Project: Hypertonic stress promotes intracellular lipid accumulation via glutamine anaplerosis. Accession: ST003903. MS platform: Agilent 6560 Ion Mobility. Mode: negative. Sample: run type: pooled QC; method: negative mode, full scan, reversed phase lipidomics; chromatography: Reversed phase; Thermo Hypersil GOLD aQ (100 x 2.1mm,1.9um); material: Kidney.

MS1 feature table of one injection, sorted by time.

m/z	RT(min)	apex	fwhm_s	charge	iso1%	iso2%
825.048	20.08	1.2e4	453	-	-	-
279.000	20.08	1.2e4	49	-	-	-
111.045	20.08	1.0e4	105	-	-	-
336.999	20.13	1.5e4	50	-	-	-
230.987	20.13	1.4e4	5	-	-	-
929.057	20.13	1.2e4	446	-	-	-
265.009	20.13	1.1e4	55	-	-	-
243.004	20.13	1.1e4	7	-	-	-
197.000	20.13	8.6e3	13	-	-	-
321.007	20.14	1.6e4	295	-	-	-
441.011	20.14	1.5e4	287	-	-	-
305.020	20.14	1.2e4	43	-	-	-
263.004	20.16	1.1e4	6	-	-	-
251.002	20.16	1.0e4	9	-	-	-
264.991	20.18	1.4e4	55	-	-	-
241.008	20.18	1.4e4	40	-	-	-
369.032	20.18	1.1e4	11	-	-	-
299.000	20.19	1.7e4	250	-	-	-
829.050	20.19	1.3e4	450	-	-	-
244.985	20.21	1.4e4	8	-	-	-
295.001	20.21	1.4e4	178	-	-	-
523.021	20.21	1.3e4	451	-	-	-
905.055	20.21	1.1e4	449	-	-	-
1015.061	20.21	1.1e4	393	-	-	-
260.999	20.21	1.0e4	9	-	-	-
255.004	20.23	1.1e4	24	-	-	-
242.987	20.24	1.5e4	12	-	-	-
212.997	20.24	1.0e4	18	-	-	-
211.000	20.24	9.9e3	188	-	-	-
224.998	20.26	1.5e4	447	-	-	-
292.999	20.26	1.2e4	36	-	-	-
271.004	20.26	1.1e4	7	-	-	-
283.003	20.28	1.3e4	21	-	-	-
263.001	20.28	1.2e4	16	-	-	-
228.991	20.28	1.2e4	438	-	-	-
1081.069	20.28	9.3e3	383	-	-	-
266.999	20.29	1.2e4	57	-	-	-
146.988	20.29	7.7e3	10	-	-	-
230.987	20.31	1.3e4	162	-	-	-
186.999	20.31	1.1e4	290	-	-	-
260.995	20.31	9.2e3	11	-	-	-
379.008	20.33	1.6e4	398	-	-	-
304.997	20.33	1.5e4	43	-	-	-
257.175	20.33	8.9e3	70	-	-	-
267.006	20.34	1.1e4	18	-	-	-
266.988	20.34	1.1e4	18	-	-	-
212.998	20.34	1.1e4	34	-	-	-
1167.076	20.34	7.6e3	37	-	-	-
463.016	20.36	1.5e4	446	-	-	-
250.994	20.36	1.1e4	14	-	-	-
207.000	20.36	8.9e3	11	-	-	-
669.035	20.39	1.4e4	449	-	-	-
219.003	20.39	1.1e4	86	-	-	-
242.991	20.41	1.6e4	138	-	-	-
529.024	20.43	1.7e4	445	-	-	-
271.003	20.43	1.1e4	4	-	-	-
1049.066	20.43	9.9e3	391	-	-	-
154.993	20.43	7.8e3	33	-	-	-
1012.059	20.43	7.8e3	53	-	-	-
405.014	20.44	2.1e4	443	-	-	-
216.991	20.44	1.2e4	439	-	-	-
431.013	20.46	1.6e4	206	-	-	-
231.003	20.46	1.3e4	156	-	-	-
245.001	20.48	1.3e4	10	-	-	-
244.984	20.48	1.3e4	10	-	-	-
329.005	20.48	1.3e4	200	-	-	-
343.003	20.48	1.3e4	10	-	-	-
795.045	20.48	1.2e4	277	-	-	-
1013.063	20.48	1.1e4	421	-	-	-
501.021	20.51	1.6e4	449	-	-	-
327.002	20.51	1.5e4	265	-	-	-
244.995	20.51	1.3e4	20	-	-	-
260.999	20.54	1.2e4	23	-	-	-
270.998	20.54	1.0e4	10	-	-	-
271.017	20.54	8.3e3	10	-	-	-
285.000	20.56	1.5e4	301	-	-	-
206.988	20.57	8.7e3	6	-	-	-
263.002	20.59	1.3e4	60	-	-	-
250.994	20.61	1.2e4	23	-	-	-
251.009	20.61	9.5e3	23	-	-	-
166.994	20.61	8.7e3	118	-	-	-
477.019	20.64	1.6e4	442	-	-	-
411.012	20.66	1.4e4	129	-	-	-
305.006	20.66	1.2e4	5	-	-	-
271.005	20.66	1.1e4	22	-	-	-
238.994	20.66	8.3e3	45	-	-	-
335.005	20.69	1.4e4	214	-	-	-
264.991	20.71	1.4e4	66	-	-	-
303.001	20.71	1.3e4	12	-	-	-
369.005	20.72	1.9e4	37	-	-	-
685.040	20.72	1.3e4	10	-	-	-
305.020	20.72	1.2e4	22	-	-	-
215.128	20.72	8.8e3	201	-	-	-
293.000	20.74	1.3e4	39	-	-	-
187.097	20.74	7.7e3	7	-	-	-
251.004	20.76	1.1e4	13	-	-	-
222.999	20.77	1.1e4	204	-	-	-
259.001	20.81	2.2e4	456	-	-	-
176.998	20.81	1.2e4	320	-	-	-
1147.073	20.81	8.9e3	327	-	-	-
279.001	20.82	1.2e4	114	-	-	-
127.040	20.82	9.3e3	80	-	-	-
313.237	20.82	9.1e3	58	-	-	-
1067.068	20.82	9.0e3	385	-	-	-
206.988	20.82	8.3e3	7	-	-	-
304.997	20.86	1.4e4	22	-	-	-
401.009	20.87	2.1e4	446	-	-	-
651.033	20.87	1.4e4	446	-	-	-
199.000	20.89	8.5e3	102	-	-	-
311.169	20.91	1.5e4	437	-	-	-
429.016	20.91	1.4e4	198	-	-	-
267.005	20.91	1.1e4	19	-	-	-
1057.066	20.91	1.0e4	388	-	-	-
431.228	20.96	8.7e3	59	-	-	-
467.016	20.97	1.6e4	444	-	-	-
197.001	20.97	7.6e3	5	-	-	-
254.994	20.99	1.4e4	21	-	-	-
305.007	20.99	1.4e4	24	-	-	-
241.007	21.01	1.5e4	92	-	-	-
240.990	21.01	9.8e3	10	-	-	-
387.201	21.01	8.6e3	90	-	-	-
212.996	21.04	1.0e4	20	-	-	-
377.009	21.07	1.5e4	450	-	-	-
276.996	21.09	1.8e4	283	-	-	-
254.988	21.09	1.6e4	26	-	-	-
375.002	21.09	1.3e4	17	-	-	-
154.992	21.09	7.9e3	13	-	-	-
323.009	21.11	2.2e4	446	-	-	-
515.021	21.11	1.8e4	445	-	-	-
369.002	21.11	1.8e4	30	-	-	-
369.033	21.11	1.1e4	23	-	-	-
337.007	21.12	1.2e4	7	-	-	-
541.025	21.14	1.5e4	446	-	-	-
271.004	21.14	9.9e3	6	-	-	-
207.004	21.16	8.9e3	67	-	-	-
218.996	21.20	9.6e3	6	-	-	-
264.996	21.22	1.4e4	31	-	-	-
230.998	21.24	1.3e4	12	-	-	-
250.994	21.24	1.2e4	6	-	-	-
1041.067	21.24	9.7e3	396	-	-	-
116.996	21.24	8.1e3	16	-	-	-
337.006	21.25	1.4e4	6	-	-	-
283.003	21.25	1.3e4	20	-	-	-
260.997	21.25	1.1e4	67	-	-	-
389.009	21.27	1.6e4	320	-	-	-
244.995	21.27	1.5e4	18	-	-	-
304.997	21.27	1.3e4	12	-	-	-
251.003	21.29	1.3e4	6	-	-	-
270.998	21.29	1.1e4	7	-	-	-
385.010	21.32	1.6e4	122	-	-	-
381.008	21.35	1.6e4	157	-	-	-
267.005	21.35	1.0e4	13	-	-	-
200.999	21.35	8.0e3	10	-	-	-
204.991	21.39	1.8e4	228	-	-	-
244.984	21.39	1.3e4	9	-	-	-
218.988	21.39	1.2e4	64	-	-	-
245.002	21.39	1.2e4	9	-	-	-
283.017	21.39	9.3e3	9	-	-	-
299.149	21.39	8.9e3	68	-	-	-
178.994	21.42	9.0e3	66	-	-	-
234.999	21.44	1.0e4	231	-	-	-
391.006	21.45	1.9e4	442	-	-	-
305.005	21.45	1.4e4	8	-	-	-
205.006	21.49	7.7e3	16	-	-	-
1139.074	21.50	8.6e3	329	-	-	-
243.123	21.50	8.0e3	48	-	-	-
304.997	21.52	1.5e4	27	-	-	-
242.988	21.52	1.4e4	16	-	-	-
272.996	21.52	1.2e4	8	-	-	-
229.007	21.52	8.7e3	12	-	-	-
369.007	21.54	1.6e4	15	-	-	-
549.023	21.54	1.5e4	445	-	-	-
319.036	21.54	7.6e3	13	-	-	-
271.002	21.55	1.2e4	16	-	-	-
357.190	21.55	8.3e3	59	-	-	-
305.020	21.57	1.1e4	27	-	-	-
1183.078	21.57	7.8e3	112	-	-	-
245.002	21.59	1.2e4	7	-	-	-
1155.076	21.60	8.0e3	98	-	-	-
347.007	21.62	1.3e4	160	-	-	-
837.048	21.62	1.2e4	106	-	-	-
266.988	21.64	1.1e4	11	-	-	-
267.006	21.64	1.1e4	11	-	-	-
243.004	21.64	1.0e4	16	-	-	-
369.034	21.65	1.1e4	17	-	-	-
1047.064	21.65	1.0e4	392	-	-	-
353.008	21.67	1.4e4	88	-	-	-
337.027	21.69	1.1e4	16	-	-	-
212.998	21.69	1.1e4	47	-	-	-
355.013	21.70	2.0e4	444	-	-	-
271.006	21.70	1.0e4	8	-	-	-
369.004	21.72	1.7e4	61	-	-	-
451.016	21.72	1.6e4	119	-	-	-
155.071	21.75	1.2e4	416	-	-	-
262.993	21.79	1.1e4	8	-	-	-
264.995	21.80	1.3e4	11	-	-	-
371.009	21.82	1.6e4	443	-	-	-
251.002	21.84	1.3e4	48	-	-	-
232.985	21.84	1.0e4	120	-	-	-
244.996	21.85	1.4e4	19	-	-	-
